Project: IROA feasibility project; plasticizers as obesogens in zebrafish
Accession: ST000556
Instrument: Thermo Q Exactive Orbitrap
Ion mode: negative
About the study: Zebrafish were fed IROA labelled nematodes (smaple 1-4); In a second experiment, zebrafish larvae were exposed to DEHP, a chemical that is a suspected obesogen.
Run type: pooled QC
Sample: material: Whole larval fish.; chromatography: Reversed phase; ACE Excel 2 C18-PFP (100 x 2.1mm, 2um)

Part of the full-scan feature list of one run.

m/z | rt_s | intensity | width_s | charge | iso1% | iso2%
224.028 | 941 | 2.2e4 | 3 | - | - | -
225.025 | 941 | 1.6e4 | 3 | - | - | -
83.036 | 945 | 1.8e4 | 40 | - | - | -
90.999 | 946 | 1.5e4 | 4 | - | - | -
132.057 | 947 | 3.7e4 | 5 | - | - | -
227.202 | 948 | 9.4e4 | 3 | 1 | 15 | -
295.189 | 948 | 3.1e4 | 3 | 1 | 17 | -
92.007 | 951 | 5.6e4 | 13 | - | - | -
112.979 | 951 | 2.1e4 | 8 | - | - | -
109.041 | 953 | 9.1e4 | 3 | 1 | 8 | -
145.052 | 953 | 7.6e4 | 5 | 1 | 8 | -
110.036 | 953 | 5.0e4 | 9 | - | - | -
136.051 | 953 | 4.9e4 | 5 | - | - | -
163.063 | 953 | 4.3e4 | 3 | - | - | -
122.036 | 953 | 4.3e4 | 5 | - | - | -
124.051 | 953 | 4.0e4 | 1 | - | - | -
148.051 | 953 | 3.8e4 | 1 | - | - | -
149.047 | 953 | 2.0e4 | 10 | - | - | -
147.067 | 953 | 1.9e4 | 11 | - | - | -
186.078 | 953 | 1.9e4 | 1 | - | - | -
175.062 | 953 | 1.9e4 | 2 | - | - | -
138.067 | 953 | 1.7e4 | 3 | - | - | -
104.025 | 953 | 1.7e4 | 1 | - | - | -
123.056 | 953 | 1.7e4 | 4 | - | - | -
150.067 | 953 | 1.6e4 | 1 | - | - | -
850.563 | 956 | 2.5e4 | 66 | - | - | -
187.097 | 956 | 1.5e4 | 116 | - | - | -
297.244 | 958 | 1.6e4 | 3 | - | - | -
457.184 | 959 | 5.7e4 | 5 | 1 | 25 | -
893.409 | 961 | 1.7e4 | 100 | - | - | -
365.246 | 965 | 2.9e4 | 4 | 1 | 19 | 40
375.276 | 965 | 2.2e4 | 4 | 1 | 24 | -
253.217 | 965 | 5.6e4 | 3 | 1 | 20 | -
494.912 | 969 | 2.4e4 | 106 | - | - | -
386.197 | 971 | 5.3e4 | 3 | 1 | 26 | -
92.007 | 973 | 5.8e4 | 10 | - | - | -
523.154 | 974 | 3.0e4 | 5 | 1 | 35 | 49
279.233 | 974 | 4.3e4 | 3 | 1 | 18 | -
107.025 | 974 | 1.7e4 | 8 | - | - | -
535.178 | 974 | 4.1e4 | 9 | - | - | -
